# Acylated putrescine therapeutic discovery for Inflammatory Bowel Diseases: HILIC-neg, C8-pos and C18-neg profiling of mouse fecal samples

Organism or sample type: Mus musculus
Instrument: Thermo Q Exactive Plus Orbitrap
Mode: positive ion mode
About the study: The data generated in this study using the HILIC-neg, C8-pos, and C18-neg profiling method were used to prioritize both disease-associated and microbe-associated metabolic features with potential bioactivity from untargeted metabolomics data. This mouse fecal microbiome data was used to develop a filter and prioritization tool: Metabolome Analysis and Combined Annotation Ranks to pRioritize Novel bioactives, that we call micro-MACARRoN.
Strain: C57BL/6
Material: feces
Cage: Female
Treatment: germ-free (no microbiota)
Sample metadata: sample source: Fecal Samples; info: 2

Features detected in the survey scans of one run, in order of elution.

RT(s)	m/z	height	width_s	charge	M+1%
348	606.098	2.7e5	1	-	-
348	517.272	2.3e5	2	-	-
349	611.420	3.0e5	2	-	-
349	494.331	2.3e5	3	-	-
349	507.351	5.1e5	4	-	-
349	538.064	2.4e5	2	-	-
349	764.605	6.7e5	3	-	-
349	779.617	5.7e5	3	-	-
349	714.605	5.6e5	3	-	-
349	386.316	4.6e5	3	-	-
349	359.365	4.0e5	2	-	-
349	510.392	3.8e5	4	-	-
349	591.423	3.3e5	2	-	-
349	694.480	3.1e5	2	-	-
349	300.289	2.8e5	4	-	-
349	665.499	3.4e5	2	-	-
350	442.352	8.5e5	5	-	-
350	582.404	3.3e5	3	-	-
350	399.327	9.8e5	3	-	-
350	391.360	5.7e5	3	-	-
350	576.747	3.8e5	2	-	-
350	756.653	3.2e5	2	-	-
350	381.317	1.2e6	8	-	-
350	468.344	1.1e6	5	1	41
351	472.248	3.2e5	2	-	-
351	769.573	1.2e6	8	1	51
351	785.668	6.6e5	4	-	-
351	768.632	5.8e5	2	-	-
351	763.563	1.3e6	5	1	54
351	708.602	1.1e6	2	-	-
351	316.321	3.8e5	34	-	-
352	441.338	1.0e6	7	-	-
352	368.425	6.9e5	5	-	-
352	300.298	1.2e6	5	-	-
352	706.601	7.7e5	3	-	-
353	420.348	8.1e5	8	-	-
353	612.447	1.4e6	3	-	-
354	381.277	8.9e5	4	-	-
354	350.305	8.7e5	3	-	-
354	782.665	1.1e6	9	-	-
